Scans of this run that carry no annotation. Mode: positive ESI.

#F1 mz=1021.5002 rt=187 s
High [50-100%]: 718.326 817.391 916.455 1021.500
Mid [10-50%]: 187.108 286.105 304.114 371.147 389.165 411.218 415.218 429.234 488.161 506.175 516.265 567.269 569.225 587.229 593.281 601.317 605.238 676.300 686.297 700.318 704.312 719.331 772.369 789.388 790.383 799.377 800.384 818.396 898.445 899.454 917.450 1004.508

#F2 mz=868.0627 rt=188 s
High [50-100%]: 185.091 213.085 326.167 454.229 460.202 843.408 866.351
Mid [10-50%]: 102.055 118.083 129.102 130.052 183.150 189.122 196.060 226.083 227.100 231.097 242.146 283.175 299.172 308.161 341.180 343.197 442.189 461.203 527.244 572.263 620.279 655.307 669.312 726.343 761.310 828.705 844.403 844.910 868.071

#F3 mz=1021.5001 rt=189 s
High [50-100%]: 817.388 1021.495
Mid [10-50%]: 185.163 213.156 217.080 302.133 389.164 472.203 488.235 501.184 506.178 577.231 587.250 589.302 601.311 603.291 604.274 605.238 606.231 639.295 683.288 700.367 704.314 712.343 718.329 719.325 720.348 772.372 799.377 818.389 819.381 898.455 916.473 917.467 1015.931 1019.515

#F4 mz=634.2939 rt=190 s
High [50-100%]: 235.106 256.165
Mid [10-50%]: 120.080 129.102 136.073 143.079 157.133 159.079 169.096 173.127 182.080 185.127 187.141 201.125 204.132 217.085 226.114 228.129 236.107 239.103 242.152 257.155 263.101 271.141 284.160 310.140 318.146 327.201 329.187 333.174 370.242 398.241 443.208 444.207 461.232 574.320

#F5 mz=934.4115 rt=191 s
High [50-100%]: 934.409
Mid [10-50%]: 120.083 182.078 201.119 219.151 247.143 261.161 289.162 319.124 327.129 348.192 358.172 372.191 402.164 406.164 413.167 417.207 486.238 500.205 504.240 505.255 522.251 574.266 587.224 588.232 609.279 630.275 648.304 649.298 652.255 666.309 670.280 688.270 735.336 753.336 916.412

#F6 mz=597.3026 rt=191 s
High [50-100%]: 129.101 174.057 582.299
Mid [10-50%]: 110.071 120.079 126.054 136.074 143.118 146.062 157.132 169.094 173.088 173.125 175.121 197.122 199.072 201.121 209.091 213.095 217.094 218.111 226.116 227.103 244.128 259.089 303.098 304.100 305.096 319.169 346.136 402.195 534.776 561.310 573.790 582.797 595.269

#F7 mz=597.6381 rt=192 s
High [50-100%]: 129.101 136.076 174.056 303.100 582.293
Mid [10-50%]: 102.056 104.054 110.069 126.059 146.064 156.078 185.092 186.122 187.105 195.110 200.096 201.122 226.118 237.130 244.093 250.129 294.161 311.180 319.170 320.175 343.182 388.230 396.236 420.891 434.202 507.257 525.250 533.762 573.777 582.789 597.640

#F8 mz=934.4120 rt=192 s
High [50-100%]: 247.138 688.276 934.409
Mid [10-50%]: 120.082 201.117 219.148 244.098 251.105 258.112 262.100 269.111 289.156 301.110 345.134 348.192 349.184 391.207 399.189 413.168 417.213 447.221 459.222 468.214 486.236 489.191 500.195 504.254 573.260 588.254 591.275 735.321 753.333 838.431 869.746 870.075 915.465

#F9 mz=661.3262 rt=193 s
High [50-100%]: 129.101 205.116 414.231 513.303
Mid [10-50%]: 110.068 147.075 157.060 169.096 173.124 187.106 195.121 199.072 206.119 217.079 240.136 241.079 244.131 259.096 283.138 297.152 301.150 302.126 302.150 303.125 312.149 357.212 386.236 396.224 408.706 485.303 495.246 506.177 509.736 510.231 514.303 559.760

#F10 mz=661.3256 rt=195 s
High [50-100%]: 129.101 205.117 414.235 513.299 514.306
Mid [10-50%]: 129.066 143.117 157.059 169.097 171.076 173.128 183.146 185.090 187.107 199.069 201.127 212.105 217.077 240.136 241.081 256.126 272.083 284.142 290.102 295.135 301.151 388.187 389.172 396.224 415.232 500.741 506.165 509.738 510.242 599.271 658.355

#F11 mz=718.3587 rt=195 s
High [50-100%]: 242.148
Mid [10-50%]: 102.054 129.101 131.122 173.134 201.123 214.150 216.098 219.133 225.118 227.104 231.095 235.106 243.150 258.103 259.090 270.139 344.175 371.192 373.174 395.195 413.206 435.223 439.148 457.166 477.223 478.208 500.232 573.741 587.264 588.262 616.826 650.822 699.315 716.342 718.363

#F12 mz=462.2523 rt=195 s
High [50-100%]: 110.070 129.101 132.102 143.117 173.092 201.120 219.132
Mid [10-50%]: 102.055 111.089 120.079 127.084 130.051 130.086 136.078 141.065 145.061 159.073 167.085 173.126 174.129 175.117 181.096 183.150 185.126 190.125 193.099 197.124 213.086 227.103 228.130 240.134 255.143 284.126 396.224 443.249 450.746

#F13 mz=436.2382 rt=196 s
High [50-100%]: 120.079 129.101 155.082
Mid [10-50%]: 104.054 110.073 115.088 127.087 129.064 130.086 136.073 141.100 143.117 156.076 159.112 167.082 169.096 169.131 171.075 172.107 173.130 187.142 197.126 207.112 209.089 219.086 225.101 226.153 229.161 237.132 240.138 272.133 373.135 384.188 387.123 415.140 426.219

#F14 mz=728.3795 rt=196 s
High [50-100%]: 187.106 201.085 230.076 314.169 377.146
Mid [10-50%]: 120.081 129.102 136.074 172.074 173.091 202.083 229.117 248.118 279.096 282.070 296.125 296.159 298.135 315.169 318.110 320.127 330.122 342.203 360.116 367.237 385.243 413.234 414.238 417.141 429.190 443.208 483.189 500.209 501.215 542.282 543.279

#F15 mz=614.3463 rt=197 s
High [50-100%]: 120.080 177.103 205.096 239.103 242.148 302.168
Mid [10-50%]: 110.069 129.061 129.104 136.075 143.118 157.093 165.055 171.113 173.053 173.089 182.079 185.093 200.138 226.118 229.100 230.076 240.101 262.121 287.097 331.134 332.124 347.135 349.157 373.210 377.144 393.134 399.234 431.206 434.169 614.349

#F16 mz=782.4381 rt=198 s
High [50-100%]: 341.181
Mid [10-50%]: 244.129 342.184 353.220 442.267
Low [0-10%]: 169.094 171.112 242.145 254.151 272.161 273.162 343.193 343.231 371.228 412.217 424.248 425.264 539.319 782.437

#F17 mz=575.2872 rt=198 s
High [50-100%]: 129.102 171.111 201.122 348.158
Mid [10-50%]: 110.072 120.081 131.083 136.076 143.078 156.077 173.127 177.104 185.094 187.069 187.148 199.071 199.108 215.137 226.116 227.101 228.133 230.112 235.112 242.118 242.153 249.137 251.107 252.111 258.099 311.167 345.137 349.157 398.239 463.224 477.737 543.257

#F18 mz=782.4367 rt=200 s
High [50-100%]: 341.181
Mid [10-50%]: 244.128 272.158 342.184 442.262
Low [0-10%]: 127.055 129.099 173.123 189.034 201.125 240.112 241.095 254.149 275.067 325.180 343.191 351.211 353.218 371.232 412.216 413.221 424.247 527.312 539.310 779.368 782.435

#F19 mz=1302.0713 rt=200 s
High [50-100%]: 844.372 1302.078
Mid [10-50%]: 155.084 213.081 230.144 244.091 298.171 318.196 326.171 350.094 413.168 454.229 475.136 528.194 545.216 568.265 656.237 669.323 727.274 727.309 747.320 784.324 845.377 846.366 972.433 973.439 1143.487 1208.032 1225.485 1234.573 1242.520 1244.050 1284.549 1292.550 1292.981 1293.078

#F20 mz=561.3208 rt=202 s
High [50-100%]: 129.102 169.096 169.132 196.144 197.128 214.154 543.307
Mid [10-50%]: 110.072 129.064 141.066 141.099 159.069 161.091 171.076 173.091 175.119 199.178 201.121 207.112 213.086 229.117 240.135 242.147 243.138 245.088 245.121 247.074 272.170 284.157 312.154 316.121 325.078 342.131 342.200 395.188 413.174

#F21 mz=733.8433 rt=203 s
High [50-100%]: 316.113 387.149
Mid [10-50%]: 169.097 187.071 227.064 245.073 248.157 258.105 286.102 288.119 317.114 342.124 349.208 350.214 486.214
Low [0-10%]: 147.076 147.114 159.076 189.082 199.069 203.104 216.095 228.070 244.124 247.073 286.138 311.165 316.187 363.172 369.138 373.134 388.149 389.164 462.294 520.190 591.334

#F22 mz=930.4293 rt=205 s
High [50-100%]: 205.117
Mid [10-50%]: 101.069 159.113 171.109 185.089 187.105 213.088 275.065 283.169 290.110 326.166 339.221 356.135 360.129 413.195 453.226 529.214 536.247 573.268 600.219 687.325 724.320 725.382 785.373 786.351 829.349 829.392 843.894 844.389 844.874 861.705 861.750 880.374 891.400 927.461 928.463

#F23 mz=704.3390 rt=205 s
High [50-100%]: 129.102 169.096 240.133 342.128
Mid [10-50%]: 102.056 120.078 129.067 130.049 141.103 169.130 183.075 185.097 185.126 195.115 197.128 213.084 229.114 241.083 242.111 259.095 311.168 326.167 332.146 343.133 360.138 400.182 408.225 409.224 413.165 433.265 471.327 479.258 555.310 556.312 702.376 704.342

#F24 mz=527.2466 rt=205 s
High [50-100%]: 110.070 129.102 130.049 147.076 197.129 201.122 207.110
Mid [10-50%]: 102.055 112.084 120.082 126.056 127.085 136.074 141.103 155.077 156.075 157.095 167.081 169.096 173.128 185.096 185.165 199.181 209.096 211.138 217.084 229.118 229.153 235.106 240.133 256.089 270.178 299.167 391.166 422.160 474.194

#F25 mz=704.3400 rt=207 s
High [50-100%]: 129.101 169.096 240.133 342.128
Mid [10-50%]: 104.053 130.049 136.075 141.102 147.113 171.078 173.124 183.111 185.091 187.106 195.112 213.085 216.095 241.082 241.135 242.114 244.124 258.141 259.088 266.144 311.171 325.179 360.138 386.201 408.223 413.164 414.240 471.328 479.261 483.256 563.245 704.347

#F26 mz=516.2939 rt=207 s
High [50-100%]: 129.103 143.119 173.128 185.128 187.110 201.121 215.137 243.133 475.126
Mid [10-50%]: 110.070 120.078 126.056 136.076 141.100 147.078 155.078 156.077 157.133 169.097 169.133 171.111 174.089 177.104 197.126 212.085 226.159 235.108 240.136 244.132 247.132 255.141 258.105 301.186 393.234 423.679 476.117

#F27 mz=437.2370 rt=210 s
High [50-100%]: 120.082 129.101 155.081
Mid [10-50%]: 103.056 110.074 121.084 127.086 130.082 136.074 141.103 148.043 150.057 157.095 158.093 166.083 169.131 171.109 173.127 185.094 187.067 187.147 192.081 201.123 209.096 212.139 225.099 246.129 249.121 251.145 252.101 254.150 272.135 306.141 357.167 426.203 428.267

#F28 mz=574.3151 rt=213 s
High [50-100%]: 132.076 226.084 243.107 312.126
Mid [10-50%]: 110.071 115.051 120.079 129.102 130.049 136.074 143.081 143.117 147.076 169.097 173.129 184.070 187.108 187.143 198.087 199.106 201.123 209.056 213.090 229.128 244.094 244.104 244.116 267.110 277.095 295.099 296.086 311.169 313.123 330.141 425.212 491.745

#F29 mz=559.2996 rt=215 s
High [50-100%]: 129.102 141.101 169.095 200.139
Mid [10-50%]: 102.056 110.073 130.048 143.116 155.119 156.076 167.082 171.079 171.110 173.130 183.114 185.095 185.165 187.140 197.128 201.122 207.114 215.139 216.096 217.085 226.114 228.133 228.166 238.118 240.133 243.130 251.111 284.115 295.146 311.175 328.149 343.158

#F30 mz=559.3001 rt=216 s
High [50-100%]: 129.101
Mid [10-50%]: 102.056 110.071 120.079 130.082 136.075 141.101 155.117 159.078 166.087 167.083 169.097 171.110 173.126 183.112 185.090 187.105 195.079 197.128 199.072 199.106 200.139 201.085 201.121 213.089 214.153 215.138 224.139 226.115 228.135 229.117 230.114 326.145 342.131 343.162 372.152

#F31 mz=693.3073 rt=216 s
High [50-100%]: 110.072 129.099 144.066 156.077 169.133 185.091 187.145 227.063 316.113 387.140 481.217 693.305
Mid [10-50%]: 141.101 146.064 154.045 158.092 169.096 171.113 174.061 185.159 186.126 229.117 242.148 243.134 244.124 258.105 270.119 288.121 302.137 313.114 341.194 357.149 358.160 373.161 486.211 515.233

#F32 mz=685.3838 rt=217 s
High [50-100%]: 183.147 339.201 458.258
Mid [10-50%]: 110.072 129.101 173.126 184.152 185.088 186.086 187.107 199.108 200.138 201.148 211.143 228.133 228.169 229.143 230.111 231.099 242.151 248.123 257.138 292.132 325.184 340.203 342.123 344.191 361.209 440.247 445.232 459.264 530.287 571.346 622.027 682.332 683.345

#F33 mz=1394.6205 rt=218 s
High [50-100%]: 1030.461 1293.082 1394.619
Mid [10-50%]: 168.061 185.086 213.086 242.142 315.131 316.124 326.170 413.158 454.233 456.227 503.283 528.198 568.273 656.280 669.309 710.263 727.294 784.336 784.350 801.305 1021.419 1031.476 1032.464 1158.539 1207.511 1243.037 1243.101 1292.062 1292.540 1294.557 1337.087 1371.121 1379.136

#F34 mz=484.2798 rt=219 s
High [50-100%]: 129.101 184.070 226.155 229.093
Mid [10-50%]: 110.072 120.079 130.082 132.079 136.076 143.080 143.117 156.077 157.059 159.093 167.043 169.096 171.111 173.127 182.124 183.113 187.108 195.040 199.106 200.140 201.098 201.121 207.110 212.063 226.121 230.096 297.191 298.190 325.149 331.231 428.282 429.281

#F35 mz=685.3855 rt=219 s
High [50-100%]: 339.200 458.258
Mid [10-50%]: 136.074 155.082 171.111 181.095 183.111 183.148 186.125 198.121 199.107 200.139 211.143 212.101 228.135 228.172 229.120 229.131 230.113 231.096 240.134 248.125 249.123 325.186 327.169 459.260 484.243 622.029 650.388 682.354
Low [0-10%]: 147.111 185.165 190.090 270.149 288.151 316.189

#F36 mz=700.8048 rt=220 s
High [50-100%]: 120.080 127.085 129.101 155.080 183.147 185.092 207.108 213.087 276.135
Mid [10-50%]: 102.056 156.080 175.067 187.107 200.102 201.089 202.077 205.119 216.096 217.079 244.094 252.135 273.120 279.131 298.103 304.128 339.166 357.171 358.166 376.188 418.160 450.195 507.251 514.190 557.292 570.288 671.325

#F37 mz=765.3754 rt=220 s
High [50-100%]: 407.191 765.373
Mid [10-50%]: 116.068 120.076 136.076 143.116 147.076 155.081 171.076 171.113 183.119 227.105 241.119 242.116 244.127 253.123 254.148 272.162 302.149 303.151 323.177 341.179 355.197 359.193 389.172 408.196 409.186 427.216 476.217 478.267 494.221 538.207 594.285 747.405 763.418
Low [0-10%]: 647.351

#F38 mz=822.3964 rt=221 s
High [50-100%]: 407.190
Mid [10-50%]: 120.082 171.077 253.118 302.152 389.186 398.201 408.192 494.218 717.355 822.402
Low [0-10%]: 127.087 155.080 157.093 187.107 205.115 228.134 243.138 274.153 311.164 320.173 361.184 372.154 380.195 416.215 495.224 529.263 570.281 595.270 701.345 708.342 718.362 786.383 812.884 820.432 820.446

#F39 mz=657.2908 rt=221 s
High [50-100%]: 102.054 110.070 120.081 129.103 207.111
Mid [10-50%]: 136.076 155.080 159.074 166.083 169.100 169.132 170.095 173.090 173.128 195.112 205.096 208.110 213.084 215.138 226.120 227.101 231.097 235.106 243.148 244.086 259.097 266.146 274.158 326.166 329.159 329.173 399.156 409.238 438.205 498.201 500.257

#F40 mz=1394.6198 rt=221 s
High [50-100%]: 1030.464 1394.618
Mid [10-50%]: 183.146 205.116 261.118 308.159 357.199 454.231 455.226 462.175 505.262 528.184 543.238 545.209 568.267 656.248 657.264 669.306 679.243 716.298 727.306 784.361 806.858 813.370 861.206 1051.810 1098.466 1157.366 1208.516 1284.042 1292.540 1292.586 1293.056 1294.085 1337.126 1338.072

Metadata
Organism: Mus musculus
Acquired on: maXis
Preparation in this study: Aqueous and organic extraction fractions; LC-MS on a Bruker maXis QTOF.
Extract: aqueous
Project: Mouse dataset
Repository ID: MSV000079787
